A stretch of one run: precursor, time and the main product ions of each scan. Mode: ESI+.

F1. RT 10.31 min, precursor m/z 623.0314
264.2696 = 999
540.0046 = 631
282.2806 = 509
623.0302 = 479
455.9876 = 318
477.9898 = 293
283.2827 = 273
121.0988 = 232
604.6062 = 225
290.9319 = 220
475.9919 = 220
457.9865 = 213
619.3686 = 179
413.9832 = 177
254.9906 = 175
478.9852 = 173
393.9723 = 166
284.2921 = 161
511.2509 = 161
252.2634 = 159
306.9690 = 154
289.9508 = 152

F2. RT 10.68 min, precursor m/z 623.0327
264.2680 = 999
282.2828 = 626
623.0305 = 507
620.3881 = 296
265.2722 = 289
605.5972 = 286
620.4407 = 283
537.1157 = 240
619.3732 = 230
531.8078 = 221
619.5984 = 212
408.3635 = 205
364.3311 = 199
266.2805 = 193
336.9914 = 190
500.4607 = 180
161.0787 = 177
320.3930 = 177
203.1346 = 174
228.1615 = 171
313.2810 = 171
340.3520 = 171

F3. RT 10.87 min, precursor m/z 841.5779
87.0441 = 999
200.1182 = 618
229.1395 = 541
203.1273 = 478
287.1821 = 307
258.1687 = 284
204.1320 = 280
88.0484 = 264
233.1783 = 255
255.1612 = 228
154.8504 = 203
533.3259 = 196
245.1676 = 176
259.1660 = 174
138.9218 = 162
145.0843 = 160
215.1556 = 158
459.3354 = 156
353.7282 = 151
157.1195 = 149
374.2525 = 149
562.2905 = 149

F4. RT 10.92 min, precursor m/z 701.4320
701.4340 = 999
184.0747 = 361
264.2706 = 260
553.3898 = 160
119.0884 = 141
362.3081 = 125
157.1198 = 119
163.0908 = 119
264.1827 = 113
606.5500 = 113
200.1259 = 112
502.5068 = 110
603.4086 = 110
265.2436 = 108
645.5320 = 108
167.1470 = 106
203.1284 = 104
239.1331 = 104
335.8614 = 104
371.0898 = 99
227.2069 = 97
325.2722 = 97

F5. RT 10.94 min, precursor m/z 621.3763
619.3701 = 999
264.2687 = 779
313.1804 = 646
540.0145 = 372
553.3886 = 372
282.2771 = 274
478.9870 = 268
362.3054 = 242
415.9749 = 220
619.6114 = 213
110.1015 = 189
141.9347 = 175
363.3529 = 175
296.2505 = 173
248.9924 = 170
260.2490 = 170
265.2708 = 170
264.0177 = 167
312.1808 = 165
602.5245 = 165
150.1326 = 162
477.9865 = 162

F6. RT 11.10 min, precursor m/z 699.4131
699.4125 = 999
697.4957 = 85
604.3444 = 82
599.5016 = 81
578.5243 = 77
623.3795 = 74
305.1255 = 71
313.2556 = 70
311.9271 = 69
233.1725 = 67
539.2587 = 67
87.0568 = 66
429.1186 = 66
251.1198 = 64
157.1231 = 62
260.1585 = 62
187.0748 = 61
97.0626 = 60
151.1472 = 56
165.0534 = 56
195.0066 = 55
695.6385 = 53

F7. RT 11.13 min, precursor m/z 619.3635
264.2661 = 999
619.3686 = 940
540.0050 = 892
477.9835 = 566
616.5859 = 465
309.9463 = 395
616.5429 = 390
107.0871 = 385
573.3515 = 379
299.0479 = 363
359.2331 = 358
616.6669 = 358
373.9503 = 337
51.9797 = 320
247.9950 = 320
562.3309 = 320
147.9915 = 310
391.9778 = 299
522.0729 = 299
268.3040 = 289
558.0126 = 283
617.4819 = 283

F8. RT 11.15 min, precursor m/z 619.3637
619.3649 = 999
264.2714 = 388
561.3190 = 337
282.2765 = 222
540.0021 = 192
332.6549 = 179
129.0521 = 160
436.9368 = 140
604.5435 = 138
265.2696 = 136
616.0410 = 134
232.0690 = 132
117.1007 = 130
249.1581 = 130
617.4653 = 130
211.2052 = 127
292.9324 = 127
396.9864 = 127
536.8566 = 127
276.2354 = 125
184.8872 = 123
168.0060 = 119

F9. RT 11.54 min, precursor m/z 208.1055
150.0678 = 999
83.0619 = 138
179.0639 = 115
46.9309 = 108
149.0730 = 104
139.0278 = 98
65.9788 = 89
151.0674 = 81
169.0700 = 76
182.0811 = 76
124.0882 = 64
141.0673 = 55
196.0500 = 53

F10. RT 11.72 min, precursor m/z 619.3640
619.3629 = 999
264.2673 = 203
515.3040 = 162
617.3721 = 160
393.9675 = 146
544.9874 = 125
265.2679 = 117
184.8894 = 112
449.7682 = 112
312.2951 = 110
394.1427 = 110
140.0787 = 105
558.0322 = 105
615.5904 = 105
111.1128 = 103
282.1434 = 103
543.3319 = 103
123.1170 = 101
143.0041 = 100
491.2909 = 98
227.1227 = 96
280.2667 = 95

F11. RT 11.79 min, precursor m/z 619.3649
619.3665 = 999
264.2643 = 189
616.5501 = 171
93.0703 = 167
265.2691 = 158
421.0620 = 153
81.0761 = 151
204.9718 = 147
425.1427 = 147
242.2847 = 138
247.2044 = 131
440.8063 = 129
222.9757 = 126
310.0068 = 124
614.8931 = 124
107.9718 = 122
477.9875 = 122
509.2818 = 122
558.0187 = 122
616.4221 = 122
347.3530 = 117
502.9583 = 117

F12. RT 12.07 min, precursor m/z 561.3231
559.3841 = 999
561.3221 = 761
559.5129 = 570
516.3243 = 194
282.2788 = 150
308.2913 = 143
113.0983 = 139
503.3384 = 139
149.1286 = 136
301.2088 = 134
192.0264 = 128
515.3705 = 128
208.8868 = 117
310.3103 = 117
290.9478 = 114
292.8530 = 114
457.3089 = 112
523.4027 = 110
557.5551 = 110
341.1978 = 108
520.5733 = 106
395.0022 = 103

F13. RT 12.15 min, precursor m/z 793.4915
793.4885 = 999
87.0458 = 270
791.5510 = 216
139.9969 = 185
124.0832 = 180
514.0386 = 177
131.0334 = 168
185.1334 = 168
253.8745 = 166
628.5227 = 166
425.0358 = 163
283.0166 = 157
754.5452 = 157
627.5413 = 154
164.0311 = 149
675.6108 = 138
242.2831 = 135
247.1354 = 132
510.9920 = 129
609.4823 = 129
349.1853 = 126
583.4617 = 126

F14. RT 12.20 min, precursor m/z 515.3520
515.3555 = 999
353.2315 = 163
257.2609 = 152
256.2609 = 149
259.0959 = 145
471.3511 = 145
230.2472 = 143
274.2804 = 143
289.1903 = 143
343.1279 = 143
470.3230 = 143
513.4881 = 143
336.7981 = 127
351.1238 = 125
297.0964 = 118
168.9714 = 116
215.0917 = 116
283.2604 = 116
284.2625 = 116
513.3682 = 116
337.8167 = 112
246.7985 = 103

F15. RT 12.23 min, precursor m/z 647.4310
264.2686 = 999
647.4302 = 351
265.2717 = 294
282.2801 = 283
631.6370 = 275
632.6319 = 270
186.1225 = 250
273.1782 = 226
630.6096 = 218
607.5014 = 207
252.0913 = 191
124.0788 = 185
610.4724 = 185
371.2357 = 182
313.1892 = 177
215.1424 = 171
281.2618 = 166
518.9902 = 166
248.9325 = 163
352.7194 = 163
644.6085 = 163
203.1251 = 155

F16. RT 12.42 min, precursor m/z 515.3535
515.3532 = 999
283.2553 = 221
256.2544 = 168
470.3060 = 161
90.9726 = 159
251.8039 = 149
513.3820 = 149
471.7840 = 146
485.2044 = 146
363.7766 = 142
212.0930 = 135
477.4677 = 135
368.3481 = 132
341.1231 = 125
387.1817 = 122
513.3344 = 122
102.0907 = 120
255.0729 = 120
263.1522 = 120
305.2402 = 120
354.8052 = 115
257.2650 = 113

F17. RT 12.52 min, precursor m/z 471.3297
471.3309 = 999
178.1102 = 183
357.1397 = 144
379.7896 = 144
330.8172 = 131
222.9823 = 126
214.1864 = 120
469.7739 = 107
292.9179 = 96
462.4395 = 96
300.3437 = 92
325.1651 = 87
456.2576 = 87
430.5261 = 79
154.8756 = 76
305.1653 = 74
427.2697 = 72
386.9880 = 61
193.1411 = 57

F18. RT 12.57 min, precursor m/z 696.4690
560.4973 = 999
561.5000 = 245
115.0786 = 165
159.1036 = 159
693.4423 = 120
229.1525 = 118
562.5855 = 114
87.0455 = 111
137.1371 = 111
313.2973 = 111
619.0234 = 109
627.4448 = 109
203.1309 = 107
233.1743 = 107
629.5428 = 107
594.9729 = 105
519.2966 = 103
631.3397 = 103
578.4938 = 99
138.1305 = 97
328.3574 = 97
599.5005 = 96

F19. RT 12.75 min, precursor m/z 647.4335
264.2694 = 999
282.2786 = 290
265.2752 = 210
283.2771 = 197
132.0996 = 146
647.4360 = 131
645.4988 = 117
632.6390 = 113
252.2713 = 82
130.1299 = 75
292.2958 = 73
247.2396 = 72
280.2556 = 71
184.8476 = 70
310.3089 = 68
368.3843 = 68
589.9693 = 66
500.3154 = 64
160.1017 = 63
467.2226 = 63
121.0971 = 60
214.9990 = 59

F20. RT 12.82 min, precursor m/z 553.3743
550.6229 = 999
551.6312 = 541
288.1975 = 415
313.1867 = 315
289.2087 = 308
264.2703 = 214
224.0961 = 201
253.2749 = 195
534.5477 = 195
265.2722 = 185
459.9577 = 182
261.1635 = 178
282.2805 = 169
328.1388 = 162
551.3752 = 159
270.2751 = 152
262.2698 = 149
187.1377 = 146
250.2453 = 140
278.2913 = 136
328.1964 = 130
541.2927 = 130

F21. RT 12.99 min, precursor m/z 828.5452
166.0984 = 999
165.1137 = 294
124.0869 = 200
167.0974 = 181
685.4349 = 149
148.0861 = 145
80.9490 = 128
166.1365 = 118
607.3901 = 111
686.4286 = 104
810.5048 = 104
185.8888 = 101
168.1145 = 94
164.1482 = 90
164.1134 = 87
608.3882 = 80
762.4778 = 77
167.1209 = 75
404.7636 = 75
631.6207 = 75
170.0970 = 73
701.3999 = 73

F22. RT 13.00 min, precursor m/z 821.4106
685.4344 = 999
686.4360 = 669
158.1523 = 206
156.1378 = 190
162.1093 = 173
158.1175 = 142
537.4969 = 142
537.4047 = 136
683.5958 = 130
685.3745 = 122
495.2878 = 120
538.4050 = 120
556.2066 = 113
533.3342 = 111
157.1492 = 109
686.4859 = 107
818.5260 = 107
685.5826 = 105
99.0804 = 103
503.7289 = 103
534.3171 = 101
156.0720 = 99

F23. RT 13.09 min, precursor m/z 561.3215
561.3233 = 999
559.3788 = 492
559.5112 = 315
432.2744 = 140
78.9299 = 132
232.1355 = 130
293.1001 = 128
198.9598 = 124
197.1498 = 122
117.9561 = 114
156.0695 = 114
516.3209 = 114
173.0442 = 108
503.2681 = 108
190.1049 = 104
293.1682 = 100
242.8940 = 98
237.1138 = 94
330.8552 = 94
507.3400 = 94
264.2651 = 92
282.2755 = 92

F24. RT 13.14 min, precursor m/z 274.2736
175.0622 = 999
147.0694 = 470
146.0600 = 387
188.0703 = 357
274.2724 = 268
118.0642 = 163
272.2024 = 159
124.9128 = 129
202.0854 = 129
94.0644 = 127
176.0728 = 125
148.0852 = 120
63.0331 = 118
107.0710 = 116
202.1186 = 116
256.2669 = 116
144.0835 = 112
189.0733 = 109
130.0683 = 101
174.0669 = 99
176.1333 = 99
186.0488 = 97

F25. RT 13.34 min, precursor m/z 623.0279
477.9964 = 999
558.0127 = 674
539.9991 = 650
623.0305 = 584
475.9899 = 579
395.9625 = 415
455.9873 = 353
541.0108 = 344
167.9730 = 311
415.9815 = 302
453.7043 = 302
227.1360 = 292
382.7250 = 287
254.9245 = 283
262.9822 = 283
406.7627 = 278
496.0019 = 278
132.9613 = 269
388.0870 = 269
580.3797 = 269
291.9385 = 259
326.9234 = 259

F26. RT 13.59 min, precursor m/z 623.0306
540.0053 = 999
623.0316 = 387
477.9884 = 373
415.9722 = 223
558.0173 = 209
475.9865 = 182
393.9705 = 173
291.9292 = 147
310.9977 = 135
353.9485 = 122
464.4274 = 109
484.1674 = 109
461.8691 = 107
289.9440 = 103
531.7290 = 103
285.9502 = 102
404.1807 = 100
248.9874 = 99
334.9272 = 96
458.9814 = 96
268.9879 = 95
413.7553 = 92

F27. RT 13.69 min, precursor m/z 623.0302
540.0103 = 999
623.0369 = 861
477.9855 = 417
289.9438 = 336
558.0170 = 334
455.9881 = 321
476.0343 = 285
415.9690 = 239
245.9396 = 235
309.9510 = 228
393.9740 = 222
351.9600 = 217
476.0002 = 202
541.0091 = 195
453.8184 = 187
354.9335 = 182
373.9686 = 182
481.7046 = 173
373.8441 = 167
478.9949 = 167
460.7856 = 158
414.9714 = 156

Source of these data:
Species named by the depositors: Homo sapiens
MS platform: maXis
Study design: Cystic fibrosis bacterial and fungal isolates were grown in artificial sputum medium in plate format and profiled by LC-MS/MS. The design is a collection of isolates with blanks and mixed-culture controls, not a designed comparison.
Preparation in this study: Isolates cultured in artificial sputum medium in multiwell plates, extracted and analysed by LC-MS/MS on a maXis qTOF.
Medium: artificial sputum medium
Material: culture
Project: CF Strains ASM Media
